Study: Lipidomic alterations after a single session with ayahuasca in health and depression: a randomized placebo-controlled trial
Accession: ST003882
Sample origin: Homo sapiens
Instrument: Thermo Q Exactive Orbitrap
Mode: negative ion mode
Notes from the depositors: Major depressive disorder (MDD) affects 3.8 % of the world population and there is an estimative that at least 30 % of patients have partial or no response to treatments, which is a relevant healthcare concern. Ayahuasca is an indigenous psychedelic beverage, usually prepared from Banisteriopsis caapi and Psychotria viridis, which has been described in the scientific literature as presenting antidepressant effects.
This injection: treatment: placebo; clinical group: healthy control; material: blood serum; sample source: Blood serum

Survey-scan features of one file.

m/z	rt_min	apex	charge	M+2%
299.8196	0.05	3.0e5	-	-
160.8420	0.07	5.8e5	-	-
161.8421	0.07	3.2e5	-	-
286.9282	0.07	1.9e5	-	-
289.1293	0.07	1.6e5	-	-
132.9543	0.08	1.3e5	-	-
317.1601	0.08	1.2e5	-	-
439.1126	0.09	1.4e5	-	-
373.1865	0.09	1.3e5	-	-
275.1499	0.09	1.2e5	-	-
203.0562	0.10	2.3e5	-	-
359.1710	0.10	1.8e5	-	-
579.5350	0.10	1.5e5	-	-
209.0132	0.10	1.3e5	-	-
330.8419	0.10	1.2e5	-	-
364.9847	0.10	9.4e4	-	-
330.8922	0.11	3.2e5	-	-
465.4310	0.11	1.3e5	-	-
325.3110	0.11	1.1e5	-	-
271.9251	0.11	1.1e5	-	-
199.0612	0.11	1.0e5	-	-
241.0567	0.13	1.2e5	-	-
257.1758	0.13	9.7e4	-	-
340.9304	0.14	4.4e5	-	-
191.0197	0.14	3.5e5	-	-
174.9374	0.14	3.3e5	-	-
163.0247	0.14	2.2e5	-	-
262.9531	0.14	2.0e5	-	-
504.8569	0.14	1.8e5	-	-
272.9220	0.14	1.1e5	-	-
216.9094	0.15	2.5e5	-	-
193.9109	0.15	1.6e5	-	-
268.9462	0.15	1.5e5	-	-
131.0350	0.15	1.3e5	-	-
227.0925	0.15	1.2e5	-	-
303.1449	0.15	1.1e5	-	-
159.9755	0.15	1.0e5	-	-
298.9655	0.15	9.9e4	-	-
114.9340	0.16	5.1e5	-	-
212.8347	0.16	4.4e5	-	-
214.8326	0.16	4.4e5	-	-
223.7983	0.16	3.6e5	-	-
418.9079	0.16	2.4e5	-	-
161.9136	0.16	2.2e5	-	-
314.7287	0.16	1.9e5	-	-
275.8799	0.16	1.8e5	-	-
216.8302	0.16	1.7e5	-	-
229.0716	0.16	1.2e5	-	-
205.8670	0.16	1.2e5	-	-
209.0158	0.16	1.2e5	-	-
401.2179	0.16	9.7e4	-	-
158.9390	0.17	3.9e5	-	-
118.9269	0.17	2.9e5	-	-
176.8949	0.17	2.7e5	-	-
294.8309	0.17	2.4e5	-	-
217.8538	0.17	2.0e5	-	-
289.1292	0.17	1.5e5	-	-
303.7653	0.17	1.4e5	-	-
486.1356	0.17	1.3e5	-	-
369.8707	0.17	1.1e5	-	-
203.8689	0.17	1.1e5	-	-
187.1340	0.17	1.1e5	-	-
169.0506	0.17	9.2e4	-	-
137.8918	0.19	5.0e5	-	-
290.8937	0.19	1.5e5	-	-
310.7333	0.19	1.5e5	-	-
348.8655	0.19	1.1e5	-	-
301.1292	0.19	1.0e5	-	-
301.1654	0.19	9.4e4	-	-
428.8375	0.20	4.9e5	-	-
197.9030	0.20	2.4e5	-	-
412.8402	0.20	1.8e5	-	-
334.8635	0.20	1.3e5	-	-
311.2954	0.20	1.1e5	-	-
194.9787	0.20	1.0e5	-	-
210.9394	0.21	4.4e5	-	-
270.8890	0.21	4.4e5	-	-
154.9442	0.21	1.8e5	-	-
373.1866	0.21	1.6e5	-	-
353.8569	0.21	1.6e5	-	-
159.1025	0.22	1.2e5	-	-
225.1132	0.22	1.1e5	-	-
368.8706	0.23	3.3e5	-	-
194.8966	0.23	2.2e5	-	-
379.0546	0.23	1.4e5	-	-
138.8900	0.23	1.4e5	-	-
524.8256	0.23	1.2e5	-	-
415.2336	0.23	9.5e4	-	-
269.9010	0.24	3.6e5	-	-
214.9139	0.24	1.8e5	-	-
506.8147	0.24	1.7e5	-	-
472.8072	0.24	1.0e5	-	-
163.0402	0.24	9.9e4	-	-
429.8373	0.25	2.1e5	-	-
449.0975	0.25	1.4e5	-	-
388.8792	0.25	1.3e5	-	-
327.2536	0.25	1.0e5	-	-
203.0237	0.25	9.6e4	-	-
446.8476	0.27	1.4e5	-	-
294.8957	0.27	1.1e5	-	-
286.8954	0.28	2.4e5	-	-
286.9285	0.28	2.0e5	-	-
172.9654	0.28	1.2e5	-	-
125.9000	0.29	3.4e5	-	-
425.8556	0.29	2.5e5	-	-
317.1603	0.29	1.1e5	-	-
412.9154	0.30	2.0e5	-	-
360.9483	0.30	1.7e5	-	-
503.0305	0.30	1.5e5	-	-
113.0609	0.30	1.2e5	-	-
312.9066	0.31	1.6e5	-	-
413.8239	0.31	1.2e5	-	-
573.8047	0.31	1.1e5	-	-
522.8405	0.33	3.1e5	-	-
521.8429	0.33	1.8e5	-	-
689.7120	0.33	1.4e5	-	-
600.8184	0.33	1.3e5	-	-
271.2280	0.33	1.3e5	-	-
436.8581	0.33	1.2e5	-	-
407.9358	0.33	1.1e5	-	-
352.8569	0.34	5.4e5	-	-
431.8349	0.34	4.9e5	-	-
286.8986	0.34	1.7e5	-	-
299.1496	0.34	1.3e5	-	-
294.9423	0.35	1.5e5	-	-
214.9686	0.35	1.2e5	-	-
484.9134	0.35	1.2e5	-	-
511.8094	0.35	1.1e5	-	-
354.8539	0.35	9.9e4	-	-
271.1189	0.35	9.6e4	-	-
369.8820	0.35	9.2e4	-	-
347.8781	0.36	5.7e5	-	-
335.8960	0.36	4.6e5	-	-
406.9360	0.36	3.8e5	-	-
413.8734	0.36	2.6e5	-	-
449.8456	0.36	2.5e5	-	-
394.8634	0.36	2.0e5	-	-
432.9877	0.36	1.7e5	-	-
175.9540	0.36	1.3e5	-	-
218.9632	0.36	1.2e5	-	-
250.9351	0.36	1.1e5	-	-
273.0981	0.36	1.0e5	-	-
490.8010	0.37	2.0e5	-	-
450.8433	0.37	1.6e5	-	-
690.7106	0.37	1.5e5	-	-
504.8299	0.37	1.4e5	-	-
172.9654	0.37	1.3e5	-	-
276.9683	0.37	1.2e5	-	-
472.8415	0.37	1.1e5	-	-
431.9909	0.37	1.0e5	-	-
490.8513	0.39	3.5e5	-	-
510.8094	0.39	3.4e5	-	-
630.7437	0.39	2.5e5	1	-
551.7682	0.39	2.4e5	-	-
688.7128	0.39	2.1e5	-	-
598.8205	0.39	2.1e5	-	-
446.8611	0.39	1.9e5	-	-
492.8483	0.39	1.7e5	-	-
612.7880	0.39	9.8e4	-	-
131.0713	0.39	9.4e4	-	-
358.9515	0.40	3.3e5	-	-
313.8986	0.40	1.8e5	-	-
350.8721	0.40	1.4e5	-	-
364.9852	0.40	9.3e4	-	-
426.8528	0.41	3.6e5	1	-
237.9503	0.41	2.7e5	-	-
296.9198	0.41	1.1e5	-	-
502.8332	0.42	2.2e5	-	-
494.8279	0.42	1.5e5	-	-
523.8405	0.42	1.1e5	-	-
353.9486	0.42	1.0e5	-	-
236.9530	0.43	3.7e5	-	-
572.8052	0.43	2.0e5	-	-
378.9404	0.43	1.3e5	-	-
298.9659	0.43	1.0e5	-	-
376.9440	0.44	2.3e5	-	-
568.8279	0.44	1.2e5	-	-
491.8509	0.44	9.8e4	-	-
550.7689	0.46	5.6e5	-	-
412.8245	0.46	3.8e5	-	-
408.9329	0.46	2.0e5	-	-
162.0196	0.46	1.2e5	-	-
396.8605	0.46	9.9e4	-	-
149.0607	0.46	9.3e4	-	-
283.1915	0.46	9.3e4	-	-
628.7461	0.47	4.9e5	1	-
432.8319	0.47	3.8e5	-	-
550.8596	0.47	1.7e5	-	-
434.8610	0.48	5.2e5	-	-
471.8821	0.48	2.0e5	1	-
316.9254	0.48	1.5e5	-	-
401.2181	0.48	1.2e5	-	-
529.8517	0.48	1.1e5	-	-
394.9037	0.48	1.1e5	-	-
210.9393	0.48	9.5e4	-	-
334.9383	0.49	1.7e5	-	-
470.8279	0.49	9.9e4	-	-
297.9172	0.49	9.6e4	-	-
547.8627	0.50	3.1e5	1	29
766.6895	0.50	1.5e5	-	-
257.0520	0.50	1.0e5	-	-
574.8027	0.50	1.0e5	-	-
301.1293	0.50	9.6e4	-	-
610.7894	0.52	1.5e5	1	-
625.8396	0.52	1.2e5	-	-
451.8750	0.53	3.2e5	1	-
329.1605	0.53	1.1e5	-	-
237.9577	0.53	9.6e4	-	-
190.8945	0.54	2.4e5	-	-
435.8607	0.54	1.7e5	-	-
188.8975	0.55	4.1e5	-	-
385.9703	0.55	2.6e5	-	-
433.9550	0.55	2.6e5	-	-
375.8937	0.55	2.3e5	-	-
230.9346	0.55	1.9e5	-	-
172.9653	0.55	1.3e5	-	-
248.0800	0.55	1.1e5	-	-
307.9930	0.58	4.0e5	1	-
458.0099	0.58	1.7e5	-	-
452.0723	0.58	1.4e5	-	-
512.8384	0.59	1.7e5	-	-
141.0105	0.59	1.3e5	-	-
405.2857	0.59	1.3e5	-	-
376.8914	0.59	1.3e5	-	-
114.9360	0.59	1.2e5	-	-
489.2477	0.59	1.2e5	-	-
112.0016	0.59	9.7e4	-	-
534.8200	0.59	9.5e4	-	-
546.2589	0.60	2.9e5	-	-
470.2609	0.60	9.6e4	-	-
278.0006	0.61	5.2e5	-	-
357.9746	0.61	9.6e4	-	-
130.9921	0.63	3.7e5	-	-
356.9767	0.63	1.8e5	-	-
114.9362	0.63	1.3e5	-	-
547.2604	0.64	1.0e5	-	-
414.8869	0.66	2.4e5	-	-
661.2526	0.66	2.2e5	2	-
474.8535	0.66	1.8e5	-	-
653.2658	0.66	1.5e5	2	-
225.0596	0.66	1.2e5	-	-
282.9481	0.66	1.1e5	-	-
256.9579	0.66	1.0e5	-	-
314.8733	0.66	9.8e4	-	-
209.9689	0.68	5.8e5	-	-
148.9701	0.68	1.9e5	-	-
246.0748	0.68	1.7e5	-	-
523.7253	0.68	1.5e5	-	-
818.5847	0.68	9.2e4	-	-
125.9003	0.69	2.8e5	-	-
336.9641	0.69	1.7e5	-	-
336.9096	0.69	1.7e5	-	-
172.9657	0.69	1.2e5	-	-
205.9890	0.69	1.0e5	-	-
390.3120	0.69	9.6e4	-	-
141.0532	0.70	4.5e5	-	-
396.9305	0.70	2.9e5	-	-
332.8839	0.70	1.4e5	-	-
255.9603	0.70	1.3e5	-	-
143.9913	0.70	1.2e5	-	-
470.6684	0.70	9.6e4	-	-
141.0108	0.71	2.5e5	-	-
254.6230	0.71	1.3e5	-	-
224.0232	0.71	9.6e4	-	-
125.0431	0.71	9.5e4	-	-
290.8833	0.72	1.0e5	-	-
254.9817	0.74	5.1e5	-	-
256.9193	0.74	4.9e5	-	-
251.9807	0.74	2.5e5	-	-
140.9864	0.74	2.4e5	-	-
197.8079	0.75	5.3e5	-	-
171.8315	0.75	4.8e5	-	-
188.0563	0.75	4.7e5	-	-
129.0193	0.75	4.6e5	-	-
243.0872	0.75	4.0e5	-	-
199.0110	0.75	3.2e5	-	-
115.0037	0.75	3.0e5	-	-
230.9966	0.75	2.8e5	-	-
168.9140	0.75	2.6e5	-	-
161.0455	0.75	2.6e5	-	-
318.8317	0.75	2.6e5	-	-
133.9917	0.75	2.2e5	-	-
164.8395	0.75	2.2e5	-	-
175.0248	0.75	2.1e5	-	-
162.8425	0.75	2.1e5	-	-
697.2708	0.75	2.0e5	-	-
243.1599	0.75	2.0e5	-	-
109.0295	0.75	1.8e5	-	-
194.9554	0.75	1.7e5	-	-
204.9811	0.75	1.6e5	-	-
231.0507	0.75	1.5e5	-	-
293.0198	0.75	1.4e5	-	-
387.1658	0.75	1.3e5	-	-
327.1805	0.75	1.2e5	-	-
285.1343	0.75	1.1e5	-	-
170.8332	0.75	1.0e5	-	-
150.8865	0.76	5.8e5	-	-
132.9543	0.76	5.6e5	-	-
201.0222	0.76	5.4e5	-	-
216.9092	0.76	5.3e5	-	-
153.8685	0.76	5.2e5	-	-
165.0192	0.76	5.0e5	-	-
230.0166	0.76	4.6e5	-	-
202.9972	0.76	4.6e5	-	-
231.0871	0.76	4.4e5	-	-
425.0530	0.76	4.4e5	1	52
176.9006	0.76	4.3e5	-	-
270.7980	0.76	4.3e5	-	-
212.8773	0.76	4.2e5	-	-
201.0769	0.76	3.7e5	-	-
292.8179	0.76	3.7e5	-	-
257.1029	0.76	3.6e5	-	-
215.0924	0.76	3.4e5	-	-
229.0174	0.76	3.3e5	-	-
183.0158	0.76	3.3e5	-	-
174.0407	0.76	3.3e5	-	-
124.0153	0.76	3.1e5	-	-
117.0194	0.76	3.0e5	-	-
231.0332	0.76	2.8e5	-	-
155.8655	0.76	2.8e5	-	-
273.0982	0.76	2.8e5	-	-
194.0458	0.76	2.8e5	-	-
281.9734	0.76	2.7e5	-	-
214.8742	0.76	2.7e5	-	-
326.7593	0.76	2.7e5	-	-
191.0560	0.76	2.6e5	-	-
259.0824	0.76	2.6e5	-	-
567.2082	0.76	2.6e5	-	-
217.1079	0.76	2.5e5	-	-
112.9994	0.76	2.5e5	-	-
259.1186	0.76	2.4e5	-	-
199.0610	0.76	2.3e5	-	-
385.1503	0.76	2.3e5	-	-
328.7566	0.76	2.2e5	-	-
182.0458	0.76	2.2e5	-	-
217.0716	0.76	2.1e5	-	-
253.1446	0.76	2.1e5	-	-
229.1079	0.76	2.1e5	-	-
287.1137	0.76	1.8e5	-	-
323.0210	0.76	1.8e5	-	-
229.0716	0.76	1.8e5	-	-
296.8117	0.76	1.8e5	-	-
253.0504	0.76	1.8e5	-	-
357.0074	0.76	1.8e5	-	-
331.1396	0.76	1.7e5	-	-
153.0192	0.76	1.7e5	-	-
233.1029	0.76	1.7e5	-	-
443.2425	0.76	1.7e5	-	-
470.6874	0.76	1.6e5	-	-
329.1523	0.76	1.6e5	-	-
247.0821	0.76	1.5e5	-	-
523.2183	0.76	1.5e5	-	-
201.0405	0.76	1.4e5	-	-
562.9966	0.76	1.4e5	-	-
225.1131	0.76	1.4e5	-	-
412.7287	0.76	1.4e5	-	-
275.1136	0.76	1.3e5	-	-
205.0718	0.76	1.3e5	-	-
385.1690	0.76	1.3e5	-	-
259.1550	0.76	1.2e5	-	-
197.0819	0.76	1.1e5	-	-
185.0438	0.76	1.1e5	-	-
192.9585	0.77	5.1e5	-	-
266.8039	0.77	5.0e5	-	-
294.8148	0.77	4.2e5	-	-
224.9796	0.77	3.8e5	-	-
352.7733	0.77	3.5e5	-	-
195.8107	0.77	3.5e5	-	-
195.1025	0.77	3.4e5	-	-
351.1214	0.77	3.0e5	-	-
413.2000	0.77	3.0e5	-	-
260.8732	0.77	2.9e5	-	-
199.8050	0.77	2.6e5	-	-
229.1442	0.77	2.5e5	-	-
210.8423	0.77	2.4e5	-	-
241.1080	0.77	2.4e5	-	-
227.0925	0.77	2.3e5	-	-
241.0718	0.77	2.3e5	-	-
204.9939	0.77	2.1e5	-	-
175.0611	0.77	2.1e5	-	-
219.0874	0.77	2.1e5	-	-
227.1288	0.77	2.0e5	-	-
257.1759	0.77	2.0e5	-	-
273.1345	0.77	2.0e5	-	-
271.1187	0.77	1.9e5	-	-
208.8453	0.77	1.9e5	-	-
350.7761	0.77	1.8e5	-	-
159.0298	0.77	1.8e5	-	-
289.1294	0.77	1.8e5	-	-
383.1529	0.77	1.6e5	-	-
528.6463	0.77	1.5e5	-	-
468.6906	0.77	1.5e5	-	-
552.6633	0.77	1.5e5	-	-
792.5306	0.77	1.4e5	-	-
219.0510	0.77	1.4e5	-	-
199.0069	0.77	1.3e5	-	-
301.1291	0.77	1.3e5	-	-
283.9708	0.77	1.3e5	-	-
345.1552	0.77	1.2e5	-	-
341.1601	0.77	1.1e5	-	-
